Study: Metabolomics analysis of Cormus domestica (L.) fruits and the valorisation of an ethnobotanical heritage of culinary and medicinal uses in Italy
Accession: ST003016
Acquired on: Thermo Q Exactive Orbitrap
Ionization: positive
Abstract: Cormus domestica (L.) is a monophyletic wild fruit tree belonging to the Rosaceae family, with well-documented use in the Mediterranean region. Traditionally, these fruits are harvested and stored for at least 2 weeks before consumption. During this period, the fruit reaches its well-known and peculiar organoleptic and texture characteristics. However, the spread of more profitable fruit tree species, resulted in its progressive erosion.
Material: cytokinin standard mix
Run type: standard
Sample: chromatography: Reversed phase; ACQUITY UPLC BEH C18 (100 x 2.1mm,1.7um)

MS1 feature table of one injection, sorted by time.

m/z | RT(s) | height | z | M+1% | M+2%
263.068 | 456 | 4.6e5 | - | - | -
209.060 | 456 | 2.8e5 | - | - | -
195.147 | 456 | 2.7e5 | - | - | -
173.165 | 457 | 1.4e6 | - | - | -
172.169 | 457 | 1.3e6 | 1 | 11 | -
289.177 | 457 | 5.2e5 | - | - | -
162.991 | 458 | 1.3e6 | - | - | -
197.114 | 458 | 5.5e5 | - | - | -
194.151 | 458 | 3.3e5 | - | - | -
395.168 | 458 | 2.3e6 | 1 | 18 | -
275.162 | 459 | 6.5e5 | - | - | -
127.075 | 460 | 3.3e5 | - | - | -
245.175 | 460 | 2.9e5 | - | - | -
309.131 | 460 | 2.8e5 | - | - | -
257.172 | 461 | 4.3e5 | - | - | -
237.146 | 462 | 1.4e6 | 1 | 11 | -
229.180 | 462 | 3.2e5 | - | - | -
186.221 | 463 | 1.0e6 | - | - | -
151.148 | 463 | 3.4e5 | - | - | -
313.162 | 463 | 6.5e5 | - | - | -
331.151 | 463 | 4.1e5 | - | - | -
145.049 | 464 | 1.8e6 | - | - | -
263.162 | 464 | 8.9e5 | 1 | 18 | -
228.196 | 464 | 2.8e5 | - | - | -
233.151 | 465 | 1.6e6 | 1 | 14 | -
193.159 | 465 | 5.6e5 | - | - | -
185.153 | 465 | 4.6e5 | - | - | -
267.157 | 465 | 6.3e5 | - | - | -
207.135 | 465 | 3.4e5 | - | - | -
247.130 | 466 | 6.6e5 | - | - | -
197.154 | 466 | 4.4e5 | - | - | -
219.135 | 466 | 4.1e5 | - | - | -
115.039 | 466 | 4.0e5 | - | - | -
310.201 | 466 | 2.7e5 | - | - | -
241.141 | 466 | 1.9e6 | 1 | 14 | 13
315.157 | 466 | 4.7e5 | - | - | -
223.169 | 467 | 2.0e6 | 1 | 15 | -
177.164 | 467 | 5.4e5 | - | - | -
221.115 | 467 | 4.4e5 | - | - | -
127.075 | 467 | 2.9e5 | - | - | -
173.117 | 467 | 3.2e5 | - | - | -
261.146 | 467 | 7.9e5 | - | - | -
205.159 | 467 | 7.6e5 | - | - | -
237.185 | 467 | 5.4e5 | - | - | -
195.174 | 467 | 4.2e5 | - | - | -
193.119 | 467 | 3.8e5 | - | - | -
277.177 | 468 | 1.0e6 | - | - | -
172.206 | 468 | 8.2e5 | - | - | -
539.210 | 469 | 2.5e6 | 1 | 29 | -
245.151 | 469 | 9.7e5 | - | - | -
255.195 | 469 | 5.5e5 | - | - | -
555.184 | 469 | 3.0e5 | - | - | -
247.167 | 469 | 4.9e5 | - | - | -
149.007 | 469 | 3.4e5 | - | - | -
189.164 | 469 | 2.9e5 | - | - | -
197.165 | 470 | 6.5e5 | - | - | -
207.174 | 470 | 5.1e5 | - | - | -
252.157 | 470 | 3.3e5 | - | - | -
143.035 | 470 | 3.2e5 | - | - | -
277.141 | 470 | 2.1e6 | 1 | 16 | -
255.159 | 470 | 1.4e6 | 1 | 18 | -
272.185 | 470 | 5.1e5 | - | - | -
301.104 | 471 | 3.7e5 | - | - | -
229.068 | 471 | 2.9e5 | - | - | -
256.046 | 471 | 2.0e6 | 1 | 10 | -
307.096 | 471 | 4.5e5 | - | - | -
172.169 | 471 | 5.5e5 | - | - | -
273.110 | 471 | 3.1e5 | - | - | -
279.193 | 471 | 3.0e5 | - | - | -
329.078 | 472 | 4.6e5 | - | - | -
321.144 | 472 | 2.8e5 | - | - | -
291.157 | 472 | 4.3e5 | - | - | -
145.049 | 472 | 1.8e6 | - | - | -
183.138 | 472 | 4.7e5 | - | - | -
231.159 | 472 | 4.2e5 | - | - | -
115.039 | 473 | 3.7e5 | - | - | -
289.177 | 474 | 6.1e5 | - | - | -
266.173 | 475 | 2.1e6 | 1 | 13 | -
244.191 | 475 | 1.9e6 | 1 | 16 | -
226.180 | 475 | 1.3e6 | 1 | 15 | -
299.212 | 475 | 4.5e5 | - | - | -
298.204 | 475 | 3.7e5 | - | - | -
187.180 | 475 | 1.0e6 | - | - | -
182.985 | 475 | 6.4e5 | - | - | -
209.162 | 475 | 3.9e5 | - | - | -
297.196 | 476 | 2.0e6 | 1 | 12 | -
298.126 | 476 | 4.3e5 | - | - | -
127.075 | 476 | 2.9e5 | - | - | -
249.185 | 477 | 1.6e6 | 1 | 17 | -
139.988 | 477 | 3.8e5 | - | - | -
271.167 | 477 | 1.0e6 | 1 | 19 | -
240.051 | 478 | 1.7e6 | - | - | -
237.146 | 478 | 1.3e6 | - | - | -
228.232 | 478 | 9.7e5 | - | - | -
183.988 | 478 | 5.4e5 | - | - | -
190.979 | 478 | 4.7e5 | - | - | -
115.039 | 478 | 3.8e5 | - | - | -
229.180 | 478 | 4.4e5 | - | - | -
110.009 | 478 | 3.2e5 | - | - | -
159.990 | 478 | 2.7e5 | - | - | -
269.172 | 478 | 5.8e5 | - | - | -
266.152 | 478 | 1.2e6 | - | - | -
74.060 | 478 | 9.8e5 | - | - | -
298.178 | 478 | 4.7e5 | - | - | -
187.109 | 478 | 4.1e5 | - | - | -
305.172 | 478 | 3.5e5 | - | - | -
273.146 | 478 | 3.0e5 | - | - | -
165.127 | 479 | 1.4e6 | - | - | -
338.167 | 479 | 6.6e5 | - | - | -
247.130 | 479 | 9.8e5 | - | - | -
352.182 | 479 | 3.3e5 | - | - | -
315.178 | 479 | 5.1e5 | - | - | -
249.146 | 480 | 8.6e5 | - | - | -
209.154 | 480 | 4.4e5 | - | - | -
442.337 | 480 | 4.1e5 | - | - | -
233.151 | 480 | 3.2e5 | - | - | -
211.169 | 480 | 3.0e5 | - | - | -
116.990 | 480 | 2.9e5 | - | - | -
425.311 | 480 | 3.4e5 | - | - | -
115.039 | 481 | 3.5e5 | - | - | -
269.147 | 481 | 2.7e5 | - | - | -
447.293 | 481 | 1.3e6 | 1 | 30 | -
213.185 | 481 | 4.0e5 | - | - | -
149.007 | 481 | 2.9e5 | - | - | -
127.075 | 481 | 2.7e5 | - | - | -
235.167 | 481 | 6.4e5 | - | - | -
149.018 | 481 | 2.7e5 | - | - | -
295.188 | 482 | 5.1e5 | - | - | -
225.196 | 482 | 5.0e5 | - | - | -
198.185 | 483 | 9.9e5 | - | - | -
264.078 | 483 | 3.0e5 | - | - | -
277.177 | 483 | 6.9e5 | - | - | -
220.167 | 483 | 3.8e5 | - | - | -
127.979 | 483 | 2.6e6 | - | - | -
160.005 | 483 | 1.3e6 | - | - | -
453.173 | 484 | 3.1e5 | - | - | -
197.114 | 484 | 2.9e5 | - | - | -
225.146 | 484 | 6.3e5 | - | - | -
149.018 | 484 | 3.1e5 | - | - | -
210.185 | 484 | 2.9e5 | - | - | -
223.169 | 485 | 1.3e6 | 1 | 16 | -
275.162 | 485 | 8.2e5 | - | - | -
177.164 | 485 | 2.8e5 | - | - | -
234.170 | 485 | 3.9e5 | - | - | -
247.167 | 486 | 2.0e6 | 1 | 16 | -
225.185 | 486 | 6.3e5 | - | - | -
207.174 | 486 | 9.8e5 | - | - | -
221.154 | 486 | 7.2e5 | - | - | -
115.039 | 486 | 3.7e5 | - | - | -
174.988 | 486 | 2.9e5 | - | - | -
239.164 | 486 | 1.2e6 | 1 | 16 | -
205.159 | 486 | 8.3e5 | - | - | -
261.146 | 487 | 2.5e6 | 1 | 13 | -
245.151 | 487 | 2.3e6 | 1 | 15 | -
183.080 | 487 | 5.2e5 | - | - | -
127.075 | 487 | 3.4e5 | - | - | -
285.168 | 487 | 2.7e5 | - | - | -
324.142 | 487 | 3.1e5 | - | - | -
237.185 | 488 | 2.8e5 | - | - | -
325.162 | 488 | 5.6e5 | - | - | -
107.960 | 488 | 3.4e5 | - | - | -
269.175 | 488 | 1.5e6 | 1 | 18 | -
251.164 | 488 | 8.5e5 | - | - | -
229.083 | 488 | 3.2e5 | - | - | -
184.170 | 488 | 2.9e5 | - | - | -
291.157 | 488 | 2.3e6 | 1 | 16 | -
152.951 | 488 | 3.2e5 | - | - | -
341.193 | 488 | 3.0e5 | - | - | -
88.968 | 489 | 2.9e5 | - | - | -
235.130 | 489 | 6.7e5 | - | - | -
227.164 | 489 | 3.1e5 | - | - | -
195.138 | 490 | 4.7e5 | - | - | -
167.143 | 490 | 3.7e5 | - | - | -
198.185 | 490 | 3.5e5 | - | - | -
319.152 | 490 | 1.3e6 | 1 | 17 | -
297.169 | 490 | 1.2e6 | - | - | -
330.167 | 491 | 2.0e6 | 1 | 21 | -
308.185 | 491 | 2.0e6 | 1 | 19 | -
346.141 | 491 | 3.8e5 | - | - | -
397.183 | 491 | 3.1e5 | - | - | -
165.985 | 492 | 3.1e5 | - | - | -
127.075 | 492 | 2.7e5 | - | - | -
223.063 | 492 | 3.3e5 | - | - | -
249.206 | 492 | 1.6e6 | 1 | 15 | -
319.188 | 492 | 2.7e5 | - | - | -
263.056 | 493 | 7.9e5 | - | - | -
283.151 | 493 | 2.9e5 | - | - | -
145.049 | 493 | 1.6e6 | - | - | -
127.075 | 493 | 3.1e5 | - | - | -
193.120 | 494 | 8.2e5 | - | - | -
331.002 | 494 | 4.4e5 | - | - | -
348.990 | 494 | 1.9e6 | 1 | 9 | 87
327.008 | 494 | 1.3e6 | - | - | -
329.005 | 494 | 1.3e6 | - | - | -
352.984 | 494 | 5.2e5 | - | - | -
171.138 | 495 | 1.2e6 | - | - | -
233.175 | 495 | 8.7e5 | - | - | -
213.185 | 495 | 4.7e5 | - | - | -
423.199 | 496 | 5.4e5 | - | - | -
237.146 | 496 | 2.5e6 | 1 | 14 | -
277.143 | 496 | 9.4e5 | - | - | -
127.112 | 496 | 5.2e5 | - | - | -
333.110 | 496 | 3.1e5 | - | - | -
149.023 | 496 | 8.6e5 | - | - | -
215.164 | 496 | 7.2e5 | - | - | -
194.151 | 497 | 1.0e6 | - | - | -
293.136 | 497 | 3.0e5 | - | - | -
291.157 | 497 | 1.2e6 | - | - | -
271.167 | 498 | 2.8e5 | - | - | -
127.075 | 498 | 2.7e5 | - | - | -
249.110 | 498 | 3.6e5 | - | - | -
181.050 | 498 | 3.0e5 | - | - | -
186.185 | 498 | 2.8e5 | - | - | -
163.039 | 498 | 1.5e6 | - | - | -
115.039 | 498 | 3.2e5 | - | - | -
149.018 | 498 | 3.1e5 | - | - | -
116.990 | 498 | 2.7e5 | - | - | -
174.131 | 499 | 3.4e5 | - | - | -
253.180 | 499 | 2.5e6 | 1 | 16 | -
249.182 | 499 | 2.5e6 | - | - | -
227.200 | 499 | 1.3e6 | 1 | 17 | -
270.206 | 499 | 4.2e5 | - | - | -
237.184 | 499 | 3.6e5 | - | - | -
235.169 | 499 | 1.0e6 | - | - | -
127.074 | 500 | 2.8e5 | - | - | -
263.125 | 500 | 1.5e6 | 1 | 15 | -
181.122 | 500 | 7.0e5 | - | - | -
209.154 | 500 | 4.9e5 | - | - | -
207.135 | 500 | 5.5e5 | - | - | -
315.120 | 500 | 5.1e5 | - | - | -
305.149 | 500 | 3.8e5 | - | - | -
116.990 | 501 | 3.0e5 | - | - | -
292.044 | 501 | 3.6e5 | - | - | -
567.241 | 501 | 3.6e5 | - | - | -
223.167 | 501 | 3.5e5 | - | - | -
149.018 | 501 | 3.2e5 | - | - | -
250.119 | 501 | 9.0e5 | - | - | -
152.008 | 501 | 2.7e5 | - | - | -
293.151 | 502 | 4.9e5 | - | - | -
171.989 | 502 | 4.1e5 | - | - | -
333.167 | 502 | 2.9e5 | - | - | -
311.184 | 502 | 3.6e5 | - | - | -
309.167 | 503 | 3.6e5 | - | - | -
244.227 | 503 | 1.3e6 | 1 | 16 | -
272.258 | 503 | 6.1e5 | - | - | -
151.148 | 503 | 3.8e5 | - | - | -
265.156 | 504 | 6.0e5 | - | - | -
137.132 | 504 | 4.7e5 | - | - | -
186.149 | 504 | 3.7e5 | - | - | -
109.101 | 504 | 1.2e6 | - | - | -
201.148 | 504 | 1.2e6 | - | - | -
191.179 | 504 | 6.9e5 | - | - | -
271.130 | 504 | 3.4e5 | - | - | -
187.133 | 504 | 1.4e6 | - | - | -
137.096 | 504 | 5.8e5 | - | - | -
256.227 | 504 | 3.0e5 | - | - | -
221.151 | 505 | 3.6e5 | - | - | -
115.039 | 505 | 3.3e5 | - | - | -
145.049 | 505 | 1.6e6 | - | - | -
149.018 | 506 | 3.0e5 | - | - | -
245.175 | 506 | 4.9e5 | - | - | -
170.096 | 507 | 9.1e5 | - | - | -
227.164 | 507 | 2.5e6 | 1 | 16 | -
209.154 | 507 | 1.1e6 | 1 | 16 | -
153.127 | 507 | 8.3e5 | - | - | -
257.151 | 507 | 4.3e5 | - | - | -
135.117 | 507 | 4.0e5 | - | - | -
149.132 | 507 | 3.7e5 | - | - | -
244.191 | 507 | 3.0e5 | - | - | -
311.117 | 507 | 2.7e5 | - | - | -
127.075 | 507 | 2.7e5 | - | - | -
310.199 | 508 | 2.9e5 | - | - | -
265.120 | 508 | 2.8e5 | - | - | -
343.209 | 508 | 1.4e6 | 1 | 17 | -
276.049 | 508 | 3.5e5 | - | - | -
169.086 | 508 | 2.6e5 | - | - | -
505.334 | 509 | 7.5e5 | 1 | 34 | -
257.115 | 509 | 3.4e5 | - | - | -
145.049 | 510 | 1.6e6 | - | - | -
277.179 | 510 | 1.2e6 | - | - | -
184.977 | 510 | 4.1e5 | - | - | -
339.154 | 510 | 3.1e5 | - | - | -
165.055 | 510 | 2.7e5 | - | - | -
231.159 | 510 | 8.1e5 | - | - | -
116.984 | 510 | 8.0e5 | - | - | -
275.123 | 510 | 4.2e5 | - | - | -
219.135 | 510 | 4.2e5 | - | - | -
279.099 | 510 | 3.8e5 | - | - | -
195.102 | 510 | 1.8e6 | 1 | 11 | -
197.154 | 510 | 5.6e5 | - | - | -
233.151 | 511 | 2.7e5 | - | - | -
291.193 | 512 | 7.3e5 | - | - | -
269.172 | 512 | 6.5e5 | - | - | -
231.135 | 512 | 3.6e5 | - | - | -
115.039 | 512 | 3.5e5 | - | - | -
248.162 | 512 | 3.1e5 | - | - | -
226.180 | 512 | 2.8e5 | - | - | -
259.167 | 512 | 6.0e5 | - | - | -
306.264 | 513 | 1.4e6 | 1 | 21 | -
383.200 | 513 | 7.8e5 | 1 | 21 | -
145.122 | 513 | 2.8e5 | - | - | -
127.075 | 513 | 2.6e5 | - | - | -
227.161 | 513 | 1.1e6 | - | - | -
311.219 | 513 | 8.9e5 | - | - | -
149.018 | 513 | 3.4e5 | - | - | -
167.070 | 514 | 1.3e6 | - | - | -
263.162 | 514 | 1.1e6 | - | - | -
205.119 | 514 | 2.8e5 | - | - | -
127.075 | 514 | 2.7e5 | - | - | -
195.174 | 514 | 2.7e5 | - | - | -
333.167 | 515 | 4.0e5 | - | - | -
258.279 | 515 | 9.3e5 | - | - | -
172.988 | 516 | 6.5e5 | - | - | -
115.039 | 516 | 3.8e5 | - | - | -
186.185 | 516 | 3.7e5 | - | - | -
357.131 | 516 | 3.0e5 | - | - | -
319.175 | 516 | 1.0e6 | - | - | -
267.157 | 516 | 6.8e5 | - | - | -
336.202 | 516 | 3.4e5 | - | - | -
259.130 | 516 | 5.9e5 | - | - | -
303.193 | 516 | 3.5e5 | - | - | -
253.180 | 517 | 1.0e6 | 1 | 17 | -
275.162 | 517 | 1.9e6 | 1 | 18 | -
308.185 | 517 | 1.1e6 | 1 | 21 | -
330.167 | 517 | 1.1e6 | 1 | 17 | -
337.104 | 518 | 7.8e5 | 1 | 21 | -
231.159 | 518 | 2.2e6 | 1 | 12 | -
248.186 | 518 | 4.2e5 | - | - | -
207.174 | 518 | 2.9e5 | - | - | -
145.049 | 519 | 1.6e6 | - | - | -
247.167 | 519 | 7.7e5 | - | - | -
143.034 | 519 | 4.0e5 | - | - | -
115.039 | 519 | 3.6e5 | - | - | -
299.183 | 519 | 5.0e5 | - | - | -
307.150 | 519 | 4.0e5 | - | - | -
195.066 | 519 | 3.2e5 | - | - | -
274.274 | 519 | 4.3e5 | - | - | -
255.136 | 519 | 6.9e5 | - | - | -
311.183 | 519 | 6.2e5 | - | - | -
455.334 | 519 | 2.7e5 | - | - | -
319.152 | 520 | 8.4e5 | - | - | -
301.132 | 520 | 5.6e5 | - | - | -
241.107 | 520 | 4.4e5 | - | - | -
333.158 | 520 | 3.8e5 | - | - | -
325.099 | 520 | 2.8e5 | - | - | -
317.105 | 520 | 2.7e5 | - | - | -
273.206 | 520 | 2.7e5 | - | - | -
145.049 | 520 | 1.4e6 | - | - | -
327.216 | 520 | 3.9e5 | - | - | -
299.162 | 520 | 2.8e5 | - | - | -
349.198 | 520 | 1.0e6 | - | - | -
217.180 | 520 | 9.8e5 | - | - | -
267.157 | 520 | 8.1e5 | - | - | -
344.243 | 520 | 3.0e5 | - | - | -
115.039 | 521 | 3.7e5 | - | - | -
127.075 | 521 | 2.7e5 | - | - | -
251.198 | 521 | 7.5e5 | - | - | -
149.018 | 521 | 3.5e5 | - | - | -
362.326 | 521 | 3.5e5 | - | - | -
229.180 | 521 | 3.1e5 | - | - | -
281.151 | 522 | 5.3e5 | - | - | -
251.162 | 522 | 9.0e5 | - | - | -
305.172 | 523 | 5.8e5 | - | - | -
172.169 | 523 | 1.2e6 | - | - | -
194.151 | 523 | 4.8e5 | - | - | -
269.209 | 523 | 4.7e5 | - | - | -
434.247 | 523 | 4.0e5 | - | - | -
195.066 | 523 | 2.9e5 | - | - | -
273.110 | 523 | 1.1e6 | - | - | -
145.049 | 524 | 1.5e6 | - | - | -
228.196 | 524 | 2.9e5 | - | - | -
165.988 | 525 | 4.5e5 | - | - | -
262.916 | 525 | 2.9e5 | - | - | -
201.196 | 525 | 5.2e5 | - | - | -
406.352 | 525 | 3.0e5 | - | - | -
230.248 | 525 | 2.9e5 | - | - | -
329.230 | 526 | 7.8e5 | - | - | -
115.039 | 526 | 3.6e5 | - | - | -
323.162 | 526 | 5.3e5 | - | - | -
143.034 | 526 | 4.0e5 | - | - | -
450.379 | 526 | 3.1e5 | - | - | -
197.154 | 527 | 7.7e5 | - | - | -
219.135 | 527 | 4.3e5 | - | - | -
318.300 | 527 | 2.8e5 | - | - | -
285.290 | 527 | 3.8e5 | - | - | -
315.157 | 528 | 4.0e5 | - | - | -
313.198 | 528 | 3.8e5 | - | - | -
211.169 | 528 | 6.3e5 | - | - | -
251.125 | 529 | 8.2e5 | - | - | -
233.151 | 529 | 6.6e5 | - | - | -
127.075 | 529 | 2.9e5 | - | - | -
186.221 | 529 | 5.5e5 | - | - | -
207.135 | 530 | 1.1e6 | - | - | -
365.230 | 530 | 5.1e5 | - | - | -
362.326 | 530 | 3.7e5 | - | - | -
192.980 | 530 | 3.5e5 | - | - | -
115.039 | 530 | 3.5e5 | - | - | -
323.267 | 530 | 2.8e5 | - | - | -
301.285 | 530 | 1.6e6 | 1 | 16 | -
167.143 | 530 | 3.3e5 | - | - | -
